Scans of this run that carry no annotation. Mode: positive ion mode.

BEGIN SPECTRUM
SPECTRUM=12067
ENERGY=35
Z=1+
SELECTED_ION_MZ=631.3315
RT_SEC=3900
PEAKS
215.2500 (rel. 24)
275.2091 (rel. 16)
299.2977 (rel. 15)
307.3754 (rel. 52)
323.2467 (rel. 30)
341.3064 (rel. 26)
349.3058 (rel. 31)
359.3179 (rel. 22)
391.2141 (rel. 19)
415.2682 (rel. 66)
433.3611 (rel. 58)
451.2883 (rel. 100)
469.2072 (rel. 24)
613.3543 (rel. 24)
END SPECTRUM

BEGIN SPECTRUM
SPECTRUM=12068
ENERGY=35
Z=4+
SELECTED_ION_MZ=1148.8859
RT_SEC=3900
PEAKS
762.4855 (rel. 7)
827.0602 (rel. 8)
869.5358 (rel. 13)
876.5409 (rel. 14)
912.0377 (rel. 9)
925.9928 (rel. 25)
961.6117 (rel. 23)
1130.6290 (rel. 7)
1335.2356 (rel. 100)
1357.6691 (rel. 7)
1370.6602 (rel. 30)
1420.1738 (rel. 33)
1470.1284 (rel. 13)
1526.2159 (rel. 14)
END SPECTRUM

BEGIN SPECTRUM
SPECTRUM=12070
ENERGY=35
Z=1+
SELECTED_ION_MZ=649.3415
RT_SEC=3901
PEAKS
348.3762 (rel. 11)
373.3481 (rel. 11)
433.2040 (rel. 13)
477.0583 (rel. 10)
511.4567 (rel. 8)
514.4211 (rel. 9)
549.4134 (rel. 12)
557.4351 (rel. 10)
583.6006 (rel. 8)
603.2720 (rel. 25)
605.4368 (rel. 9)
613.0182 (rel. 11)
630.4155 (rel. 35)
631.5573 (rel. 100)
END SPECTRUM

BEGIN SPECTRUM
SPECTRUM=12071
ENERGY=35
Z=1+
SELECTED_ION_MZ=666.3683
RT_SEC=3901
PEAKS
307.2540 (rel. 48)
325.0281 (rel. 56)
369.0117 (rel. 20)
433.4568 (rel. 20)
456.4226 (rel. 25)
469.4182 (rel. 68)
478.1868 (rel. 22)
486.6503 (rel. 23)
532.6596 (rel. 21)
578.5104 (rel. 23)
631.4704 (rel. 64)
647.8779 (rel. 100)
648.6040 (rel. 28)
649.4193 (rel. 24)
END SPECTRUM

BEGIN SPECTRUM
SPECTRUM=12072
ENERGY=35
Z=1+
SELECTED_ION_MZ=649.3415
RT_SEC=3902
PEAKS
359.0726 (rel. 24)
370.2631 (rel. 24)
487.2366 (rel. 26)
568.6126 (rel. 25)
599.1332 (rel. 38)
609.6237 (rel. 28)
613.4255 (rel. 21)
617.2303 (rel. 20)
618.3356 (rel. 36)
621.0685 (rel. 29)
627.2358 (rel. 24)
631.1837 (rel. 100)
632.1700 (rel. 86)
632.7972 (rel. 43)
END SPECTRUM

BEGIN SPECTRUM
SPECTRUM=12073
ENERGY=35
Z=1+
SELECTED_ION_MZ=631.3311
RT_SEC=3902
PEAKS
215.2012 (rel. 32)
233.2180 (rel. 14)
275.3036 (rel. 15)
305.2162 (rel. 15)
307.2428 (rel. 59)
323.2596 (rel. 27)
341.2841 (rel. 30)
349.3377 (rel. 28)
377.3716 (rel. 16)
391.3116 (rel. 18)
415.4008 (rel. 67)
433.3799 (rel. 63)
451.3790 (rel. 100)
469.4347 (rel. 29)
END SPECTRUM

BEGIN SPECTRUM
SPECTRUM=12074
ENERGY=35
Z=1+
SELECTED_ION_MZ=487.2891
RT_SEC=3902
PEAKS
234.0917 (rel. 8)
295.1776 (rel. 25)
325.3283 (rel. 10)
344.3508 (rel. 8)
391.4135 (rel. 19)
409.2407 (rel. 14)
413.3622 (rel. 21)
431.3025 (rel. 10)
443.2895 (rel. 9)
445.9109 (rel. 29)
451.2785 (rel. 10)
455.0460 (rel. 12)
468.7745 (rel. 36)
469.3888 (rel. 100)
END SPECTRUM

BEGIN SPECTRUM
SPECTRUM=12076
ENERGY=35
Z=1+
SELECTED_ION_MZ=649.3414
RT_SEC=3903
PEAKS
271.1223 (rel. 18)
359.3786 (rel. 8)
486.3599 (rel. 8)
487.5206 (rel. 14)
535.1763 (rel. 10)
557.4683 (rel. 8)
568.3378 (rel. 8)
573.2462 (rel. 13)
605.4162 (rel. 16)
617.2830 (rel. 10)
626.4874 (rel. 9)
630.1959 (rel. 9)
631.2506 (rel. 100)
634.7170 (rel. 10)
END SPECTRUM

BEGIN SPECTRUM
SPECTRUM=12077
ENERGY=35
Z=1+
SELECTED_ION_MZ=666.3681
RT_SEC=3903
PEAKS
324.9601 (rel. 19)
469.3314 (rel. 79)
486.5736 (rel. 19)
557.2288 (rel. 13)
560.8974 (rel. 17)
585.0626 (rel. 13)
631.1844 (rel. 31)
634.1002 (rel. 16)
641.3860 (rel. 21)
647.2794 (rel. 18)
648.4821 (rel. 100)
649.5911 (rel. 46)
650.3701 (rel. 17)
651.5056 (rel. 18)
END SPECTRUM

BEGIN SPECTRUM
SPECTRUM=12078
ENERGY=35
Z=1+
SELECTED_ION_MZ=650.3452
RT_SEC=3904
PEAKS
249.2283 (rel. 14)
271.2348 (rel. 23)
315.8804 (rel. 12)
345.8279 (rel. 15)
399.4181 (rel. 12)
464.3665 (rel. 10)
586.3678 (rel. 11)
604.6946 (rel. 10)
606.6774 (rel. 22)
614.2319 (rel. 14)
618.1486 (rel. 17)
628.3135 (rel. 21)
631.4312 (rel. 55)
632.5333 (rel. 100)
END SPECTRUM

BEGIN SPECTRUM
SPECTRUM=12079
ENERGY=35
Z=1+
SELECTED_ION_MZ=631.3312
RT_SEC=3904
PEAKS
215.2109 (rel. 28)
233.1978 (rel. 16)
305.2874 (rel. 15)
307.2383 (rel. 62)
323.2295 (rel. 29)
341.2311 (rel. 31)
349.3305 (rel. 26)
359.2614 (rel. 16)
391.2556 (rel. 21)
415.3251 (rel. 73)
433.4052 (rel. 64)
451.2799 (rel. 100)
469.2629 (rel. 38)
613.4131 (rel. 16)
END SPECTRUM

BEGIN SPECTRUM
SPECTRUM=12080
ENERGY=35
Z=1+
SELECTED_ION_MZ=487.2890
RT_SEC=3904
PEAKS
271.1889 (rel. 8)
295.2082 (rel. 27)
299.2884 (rel. 9)
337.1786 (rel. 9)
340.1930 (rel. 7)
344.7255 (rel. 21)
367.0300 (rel. 8)
368.7851 (rel. 7)
391.3619 (rel. 9)
433.3760 (rel. 12)
441.2010 (rel. 16)
445.8766 (rel. 21)
459.3698 (rel. 13)
469.3360 (rel. 100)
END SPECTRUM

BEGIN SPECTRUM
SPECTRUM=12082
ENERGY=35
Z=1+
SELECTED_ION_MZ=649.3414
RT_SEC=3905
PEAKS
316.2835 (rel. 10)
408.3398 (rel. 11)
442.0222 (rel. 11)
487.6941 (rel. 15)
511.4130 (rel. 17)
583.3578 (rel. 14)
589.1433 (rel. 18)
591.7615 (rel. 30)
599.4428 (rel. 18)
605.3052 (rel. 12)
606.5276 (rel. 10)
612.9995 (rel. 21)
630.2227 (rel. 12)
631.5123 (rel. 100)
END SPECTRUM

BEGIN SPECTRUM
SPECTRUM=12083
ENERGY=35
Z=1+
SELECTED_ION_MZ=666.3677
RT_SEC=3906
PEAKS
233.2010 (rel. 39)
325.3096 (rel. 88)
455.3812 (rel. 64)
469.4141 (rel. 88)
486.5832 (rel. 76)
502.5099 (rel. 57)
631.6081 (rel. 62)
633.4600 (rel. 37)
634.4005 (rel. 62)
638.0020 (rel. 37)
647.5794 (rel. 49)
648.5455 (rel. 100)
649.2980 (rel. 100)
649.9798 (rel. 64)
END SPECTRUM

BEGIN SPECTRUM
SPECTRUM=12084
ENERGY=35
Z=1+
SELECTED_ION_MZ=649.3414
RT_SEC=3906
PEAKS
271.1837 (rel. 53)
410.0461 (rel. 29)
433.4178 (rel. 24)
442.1200 (rel. 23)
488.4116 (rel. 45)
519.1229 (rel. 29)
568.4172 (rel. 28)
596.2638 (rel. 23)
606.0156 (rel. 35)
614.3331 (rel. 24)
629.6670 (rel. 27)
631.3785 (rel. 95)
632.5426 (rel. 100)
640.6658 (rel. 22)
END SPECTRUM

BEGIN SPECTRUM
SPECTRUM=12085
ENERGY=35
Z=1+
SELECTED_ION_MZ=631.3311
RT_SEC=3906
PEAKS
215.1591 (rel. 26)
233.2223 (rel. 16)
305.2610 (rel. 17)
307.2529 (rel. 100)
317.1867 (rel. 16)
323.3122 (rel. 33)
341.2322 (rel. 30)
349.2098 (rel. 32)
391.3823 (rel. 22)
415.3942 (rel. 87)
433.3591 (rel. 70)
451.3547 (rel. 96)
469.3320 (rel. 35)
613.3027 (rel. 19)
END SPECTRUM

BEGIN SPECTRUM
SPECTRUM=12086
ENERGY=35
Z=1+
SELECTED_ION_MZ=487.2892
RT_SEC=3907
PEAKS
295.1664 (rel. 12)
344.3351 (rel. 9)
347.1376 (rel. 5)
351.7513 (rel. 9)
391.0627 (rel. 9)
395.2768 (rel. 8)
415.4167 (rel. 6)
417.4091 (rel. 6)
419.6931 (rel. 8)
427.4001 (rel. 9)
441.2126 (rel. 6)
451.3787 (rel. 6)
469.2399 (rel. 100)
470.1091 (rel. 8)
END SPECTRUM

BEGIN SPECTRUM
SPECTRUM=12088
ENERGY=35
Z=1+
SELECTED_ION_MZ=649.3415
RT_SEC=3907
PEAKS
432.9986 (rel. 20)
501.9033 (rel. 11)
511.1854 (rel. 11)
528.5497 (rel. 12)
534.2842 (rel. 10)
592.5098 (rel. 16)
605.1516 (rel. 21)
612.2408 (rel. 10)
613.2667 (rel. 19)
617.2598 (rel. 10)
621.3928 (rel. 12)
630.4760 (rel. 19)
631.2819 (rel. 100)
640.1422 (rel. 31)
END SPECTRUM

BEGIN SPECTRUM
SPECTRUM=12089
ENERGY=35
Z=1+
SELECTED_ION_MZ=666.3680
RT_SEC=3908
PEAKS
307.3469 (rel. 33)
313.3329 (rel. 26)
325.3000 (rel. 37)
419.1366 (rel. 23)
469.2401 (rel. 83)
491.7546 (rel. 23)
603.8152 (rel. 21)
606.7061 (rel. 21)
631.2802 (rel. 30)
632.8285 (rel. 32)
634.4340 (rel. 58)
647.7842 (rel. 37)
648.4714 (rel. 100)
649.8464 (rel. 59)
END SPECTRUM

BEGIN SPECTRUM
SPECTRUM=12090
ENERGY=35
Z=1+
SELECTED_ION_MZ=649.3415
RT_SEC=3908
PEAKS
271.2083 (rel. 60)
363.1269 (rel. 35)
453.2045 (rel. 34)
470.3140 (rel. 28)
557.4083 (rel. 44)
561.4300 (rel. 37)
567.9984 (rel. 75)
583.3118 (rel. 31)
594.3286 (rel. 31)
618.4091 (rel. 48)
631.4456 (rel. 100)
632.3542 (rel. 85)
633.9687 (rel. 40)
640.7182 (rel. 46)
END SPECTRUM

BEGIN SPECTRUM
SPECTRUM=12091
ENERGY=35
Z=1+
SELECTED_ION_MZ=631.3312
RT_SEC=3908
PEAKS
215.1822 (rel. 18)
233.2331 (rel. 14)
307.3058 (rel. 79)
323.2877 (rel. 23)
341.3431 (rel. 23)
349.2858 (rel. 25)
359.2936 (rel. 16)
391.3263 (rel. 19)
397.4470 (rel. 13)
415.3553 (rel. 75)
433.4416 (rel. 57)
451.3677 (rel. 100)
469.4202 (rel. 28)
613.3211 (rel. 18)
END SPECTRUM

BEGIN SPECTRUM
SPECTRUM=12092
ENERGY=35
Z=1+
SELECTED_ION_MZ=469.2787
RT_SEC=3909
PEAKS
173.1589 (rel. 11)
213.2382 (rel. 10)
215.0875 (rel. 32)
233.2198 (rel. 16)
275.2786 (rel. 10)
305.2577 (rel. 9)
307.2467 (rel. 100)
323.3265 (rel. 17)
341.2179 (rel. 12)
359.2422 (rel. 9)
377.3961 (rel. 10)
415.2677 (rel. 28)
433.2752 (rel. 33)
451.3264 (rel. 50)
END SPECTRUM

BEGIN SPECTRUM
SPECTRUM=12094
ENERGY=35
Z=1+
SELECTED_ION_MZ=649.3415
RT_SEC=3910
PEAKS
315.2629 (rel. 54)
551.3034 (rel. 42)
561.9821 (rel. 50)
588.9683 (rel. 39)
591.7593 (rel. 37)
605.3549 (rel. 55)
613.4442 (rel. 79)
615.8251 (rel. 66)
617.4449 (rel. 41)
621.3450 (rel. 36)
626.2007 (rel. 51)
630.6629 (rel. 81)
631.4092 (rel. 100)
639.9913 (rel. 80)
END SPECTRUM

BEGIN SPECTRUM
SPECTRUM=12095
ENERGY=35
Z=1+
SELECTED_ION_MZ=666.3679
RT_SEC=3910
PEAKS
468.9843 (rel. 15)
520.5105 (rel. 13)
523.0772 (rel. 17)
586.1389 (rel. 15)
589.7043 (rel. 17)
611.5153 (rel. 14)
631.3017 (rel. 24)
634.3641 (rel. 30)
638.1561 (rel. 12)
643.3829 (rel. 20)
647.5476 (rel. 18)
648.6984 (rel. 39)
649.8482 (rel. 100)
650.7825 (rel. 12)
END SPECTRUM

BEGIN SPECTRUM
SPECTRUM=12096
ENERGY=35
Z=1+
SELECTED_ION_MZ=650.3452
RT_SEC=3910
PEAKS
337.1520 (rel. 13)
496.8994 (rel. 30)
497.9128 (rel. 12)
511.2217 (rel. 13)
558.2663 (rel. 16)
568.3841 (rel. 17)
600.3168 (rel. 16)
605.8475 (rel. 15)
609.7126 (rel. 16)
617.1913 (rel. 37)
626.9710 (rel. 14)
631.6877 (rel. 100)
632.4219 (rel. 77)
640.2551 (rel. 16)
END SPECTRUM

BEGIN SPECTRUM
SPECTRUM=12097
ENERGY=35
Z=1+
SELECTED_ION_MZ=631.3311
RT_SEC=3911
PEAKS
215.2212 (rel. 29)
233.2139 (rel. 20)
305.3604 (rel. 17)
307.3334 (rel. 69)
323.3207 (rel. 17)
341.2141 (rel. 35)
349.3447 (rel. 31)
359.2631 (rel. 17)
391.3649 (rel. 27)
415.3413 (rel. 75)
433.2783 (rel. 56)
451.3939 (rel. 100)
469.4084 (rel. 34)
613.0060 (rel. 15)
END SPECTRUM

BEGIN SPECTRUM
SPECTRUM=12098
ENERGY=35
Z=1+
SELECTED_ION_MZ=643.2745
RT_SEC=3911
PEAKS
611.2830 (rel. 100)
END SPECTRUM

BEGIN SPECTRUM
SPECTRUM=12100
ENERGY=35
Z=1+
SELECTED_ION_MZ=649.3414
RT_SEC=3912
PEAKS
209.2074 (rel. 21)
271.1336 (rel. 16)
345.3392 (rel. 22)
506.4313 (rel. 22)
515.3001 (rel. 18)
517.0875 (rel. 18)
573.9288 (rel. 21)
593.0043 (rel. 25)
613.6682 (rel. 20)
617.2755 (rel. 25)
630.4647 (rel. 74)
631.4219 (rel. 100)
632.3341 (rel. 37)
640.3286 (rel. 22)
END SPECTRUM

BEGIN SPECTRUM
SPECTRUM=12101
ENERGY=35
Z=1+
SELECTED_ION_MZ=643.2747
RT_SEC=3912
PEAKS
490.3041 (rel. 3)
611.2994 (rel. 100)
END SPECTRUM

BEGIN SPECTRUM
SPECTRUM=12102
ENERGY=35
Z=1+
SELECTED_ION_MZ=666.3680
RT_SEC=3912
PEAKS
215.1362 (rel. 9)
469.2509 (rel. 14)
483.3624 (rel. 10)
504.4503 (rel. 10)
507.0394 (rel. 11)
581.4711 (rel. 10)
583.3546 (rel. 13)
631.3837 (rel. 25)
634.3300 (rel. 76)
643.2371 (rel. 13)
647.6818 (rel. 55)
648.5347 (rel. 27)
649.6595 (rel. 100)
650.3355 (rel. 10)
END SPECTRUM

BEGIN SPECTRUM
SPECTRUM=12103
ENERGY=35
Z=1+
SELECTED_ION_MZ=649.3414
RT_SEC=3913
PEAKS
271.1255 (rel. 20)
366.9888 (rel. 14)
384.3617 (rel. 13)
506.8604 (rel. 25)
516.5552 (rel. 13)
519.2081 (rel. 20)
558.7234 (rel. 14)
588.4025 (rel. 13)
591.8067 (rel. 14)
605.6342 (rel. 35)
617.2625 (rel. 39)
631.5381 (rel. 56)
632.4814 (rel. 100)
640.6035 (rel. 15)
END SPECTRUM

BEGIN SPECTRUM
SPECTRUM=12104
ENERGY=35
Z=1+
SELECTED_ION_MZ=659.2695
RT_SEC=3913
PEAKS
303.2073 (rel. 4)
494.1298 (rel. 4)
583.4410 (rel. 13)
599.4155 (rel. 4)
627.2482 (rel. 100)
641.3815 (rel. 5)
END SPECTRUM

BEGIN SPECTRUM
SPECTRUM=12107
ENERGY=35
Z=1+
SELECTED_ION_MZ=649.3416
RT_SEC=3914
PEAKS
317.2631 (rel. 19)
465.0145 (rel. 15)
496.4525 (rel. 16)
535.4948 (rel. 26)
557.5557 (rel. 27)
566.9461 (rel. 16)
575.3461 (rel. 17)
591.5562 (rel. 14)
605.6324 (rel. 15)
616.2897 (rel. 36)
617.3242 (rel. 30)
621.5274 (rel. 36)
630.4852 (rel. 45)
631.4210 (rel. 100)
END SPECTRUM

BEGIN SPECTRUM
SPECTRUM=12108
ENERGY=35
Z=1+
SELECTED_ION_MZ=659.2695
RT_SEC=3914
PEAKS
303.1450 (rel. 4)
583.4251 (rel. 13)
599.3714 (rel. 5)
627.2011 (rel. 100)
641.2438 (rel. 3)
END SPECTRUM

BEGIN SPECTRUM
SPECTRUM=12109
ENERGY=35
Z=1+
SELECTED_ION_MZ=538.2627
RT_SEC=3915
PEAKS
356.2847 (rel. 8)
374.2676 (rel. 100)
392.2844 (rel. 3)
506.3022 (rel. 3)
END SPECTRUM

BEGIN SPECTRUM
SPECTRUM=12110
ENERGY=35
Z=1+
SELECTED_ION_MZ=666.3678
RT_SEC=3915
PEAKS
506.9064 (rel. 21)
522.8223 (rel. 10)
529.3161 (rel. 9)
530.4667 (rel. 14)
544.7292 (rel. 14)
547.4456 (rel. 11)
623.5591 (rel. 10)
633.5743 (rel. 11)
634.4335 (rel. 100)
641.3835 (rel. 20)
643.3940 (rel. 11)
647.5204 (rel. 30)
648.4905 (rel. 30)
649.8743 (rel. 76)
END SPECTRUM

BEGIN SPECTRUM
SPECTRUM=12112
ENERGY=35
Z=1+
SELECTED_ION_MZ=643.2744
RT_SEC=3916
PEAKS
490.3229 (rel. 3)
611.2736 (rel. 100)
END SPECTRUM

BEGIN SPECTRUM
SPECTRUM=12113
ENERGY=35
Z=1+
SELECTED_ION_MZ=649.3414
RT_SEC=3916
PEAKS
337.2173 (rel. 13)
365.3762 (rel. 15)
487.2483 (rel. 15)
524.2128 (rel. 17)
568.6231 (rel. 11)
603.2990 (rel. 13)
605.3449 (rel. 18)
613.4920 (rel. 20)
616.2979 (rel. 21)
617.3799 (rel. 29)
619.0850 (rel. 17)
630.9084 (rel. 100)
631.5884 (rel. 69)
640.6046 (rel. 14)
END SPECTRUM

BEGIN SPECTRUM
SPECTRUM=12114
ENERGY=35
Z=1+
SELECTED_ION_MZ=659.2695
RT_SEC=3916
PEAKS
494.1841 (rel. 3)
583.4601 (rel. 13)
599.3683 (rel. 3)
627.2294 (rel. 100)
641.3342 (rel. 4)
END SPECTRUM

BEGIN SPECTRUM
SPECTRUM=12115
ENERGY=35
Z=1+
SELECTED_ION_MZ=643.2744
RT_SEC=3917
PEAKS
490.1949 (rel. 4)
611.3010 (rel. 100)
612.2994 (rel. 35)
END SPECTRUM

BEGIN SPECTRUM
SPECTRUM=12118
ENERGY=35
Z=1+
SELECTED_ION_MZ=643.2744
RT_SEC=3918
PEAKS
611.2916 (rel. 100)
END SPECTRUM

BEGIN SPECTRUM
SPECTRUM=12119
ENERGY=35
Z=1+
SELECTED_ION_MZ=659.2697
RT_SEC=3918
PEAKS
494.3115 (rel. 4)
583.3870 (rel. 12)
599.4895 (rel. 4)
627.2653 (rel. 100)
641.4534 (rel. 3)
END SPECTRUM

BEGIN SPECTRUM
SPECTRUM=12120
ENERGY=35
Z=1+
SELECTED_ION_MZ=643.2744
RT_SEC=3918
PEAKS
490.2722 (rel. 4)
611.3218 (rel. 100)
612.2939 (rel. 36)
END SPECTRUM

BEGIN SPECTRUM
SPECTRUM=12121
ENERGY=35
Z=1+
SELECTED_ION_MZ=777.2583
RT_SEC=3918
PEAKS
271.0994 (rel. 100)
433.0566 (rel. 6)
475.2089 (rel. 5)
519.1529 (rel. 77)
529.3754 (rel. 7)
691.2263 (rel. 8)
END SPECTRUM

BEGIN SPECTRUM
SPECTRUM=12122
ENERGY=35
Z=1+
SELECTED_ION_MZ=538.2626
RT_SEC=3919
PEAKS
356.2403 (rel. 8)
374.2520 (rel. 100)
520.1154 (rel. 4)
END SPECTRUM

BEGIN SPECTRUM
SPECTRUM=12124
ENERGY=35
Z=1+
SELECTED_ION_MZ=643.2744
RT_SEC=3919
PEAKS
490.2546 (rel. 3)
611.2857 (rel. 100)
END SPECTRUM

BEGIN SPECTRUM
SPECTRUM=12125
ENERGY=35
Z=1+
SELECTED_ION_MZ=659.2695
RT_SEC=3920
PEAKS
494.2559 (rel. 4)
583.4702 (rel. 13)
599.3378 (rel. 4)
627.2279 (rel. 100)
END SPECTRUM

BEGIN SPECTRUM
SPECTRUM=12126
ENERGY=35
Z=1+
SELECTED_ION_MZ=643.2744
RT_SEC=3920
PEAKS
611.3168 (rel. 100)
612.2980 (rel. 36)
END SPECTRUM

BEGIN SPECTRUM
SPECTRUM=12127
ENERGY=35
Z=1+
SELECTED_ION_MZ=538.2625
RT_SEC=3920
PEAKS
356.2387 (rel. 10)
374.2465 (rel. 100)
392.2142 (rel. 4)
506.1849 (rel. 3)
520.3046 (rel. 3)
END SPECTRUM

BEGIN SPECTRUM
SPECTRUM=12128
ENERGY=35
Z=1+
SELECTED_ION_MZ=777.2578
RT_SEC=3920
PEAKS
271.1614 (rel. 100)
433.1299 (rel. 7)
475.2544 (rel. 4)
519.1346 (rel. 70)
529.2378 (rel. 5)
691.2619 (rel. 7)
END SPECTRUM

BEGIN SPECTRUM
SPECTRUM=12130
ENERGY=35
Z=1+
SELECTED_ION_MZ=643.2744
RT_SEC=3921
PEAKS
611.2969 (rel. 100)
END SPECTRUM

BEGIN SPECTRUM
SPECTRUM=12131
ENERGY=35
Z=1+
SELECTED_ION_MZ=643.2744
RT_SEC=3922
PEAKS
490.2219 (rel. 4)
611.3035 (rel. 100)
612.3077 (rel. 39)
END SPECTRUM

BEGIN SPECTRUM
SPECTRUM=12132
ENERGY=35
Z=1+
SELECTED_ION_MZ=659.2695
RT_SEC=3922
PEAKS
303.1694 (rel. 3)
494.2951 (rel. 4)
583.3556 (rel. 12)
599.4816 (rel. 5)
627.2388 (rel. 100)
641.3908 (rel. 3)
END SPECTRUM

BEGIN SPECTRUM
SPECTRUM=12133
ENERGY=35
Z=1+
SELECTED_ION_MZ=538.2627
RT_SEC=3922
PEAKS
356.2363 (rel. 8)
374.2535 (rel. 100)
392.3625 (rel. 3)
506.3214 (rel. 3)
520.3965 (rel. 3)
END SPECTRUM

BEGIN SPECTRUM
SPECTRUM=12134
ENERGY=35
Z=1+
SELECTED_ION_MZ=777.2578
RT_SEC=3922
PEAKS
271.0562 (rel. 100)
433.1472 (rel. 9)
475.2756 (rel. 4)
519.2244 (rel. 77)
529.3648 (rel. 5)
691.2629 (rel. 7)
759.3120 (rel. 3)
END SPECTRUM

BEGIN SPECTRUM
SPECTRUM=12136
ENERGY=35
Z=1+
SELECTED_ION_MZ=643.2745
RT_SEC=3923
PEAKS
490.3639 (rel. 4)
611.2807 (rel. 100)
END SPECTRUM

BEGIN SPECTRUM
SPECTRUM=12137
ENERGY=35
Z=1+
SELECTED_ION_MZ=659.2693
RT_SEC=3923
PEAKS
303.2050 (rel. 3)
583.4988 (rel. 12)
599.2958 (rel. 4)
627.2087 (rel. 100)
641.3923 (rel. 3)
END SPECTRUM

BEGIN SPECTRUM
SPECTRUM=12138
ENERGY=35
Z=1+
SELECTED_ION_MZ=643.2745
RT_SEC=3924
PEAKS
490.2870 (rel. 4)
611.3426 (rel. 100)
612.3940 (rel. 34)
END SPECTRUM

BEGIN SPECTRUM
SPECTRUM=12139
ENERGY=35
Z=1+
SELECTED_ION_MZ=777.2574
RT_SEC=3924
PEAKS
271.0576 (rel. 100)
433.2034 (rel. 6)
475.1437 (rel. 5)
519.2031 (rel. 67)
529.3402 (rel. 4)
691.2187 (rel. 7)
END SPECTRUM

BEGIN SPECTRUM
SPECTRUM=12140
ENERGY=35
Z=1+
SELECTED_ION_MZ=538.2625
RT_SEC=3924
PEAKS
356.1956 (rel. 10)
374.2370 (rel. 100)
392.2544 (rel. 3)
END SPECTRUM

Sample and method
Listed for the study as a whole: Petroselinum crispum, blank sample
Acquired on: LTQ-FT (Thermo Fisher Scientific)
This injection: treatment: cultivation shelf grown, 34S labeled; organism: Petroselinum crispum; tissue: shoot
Dataset: LC-MS analysis of parsley
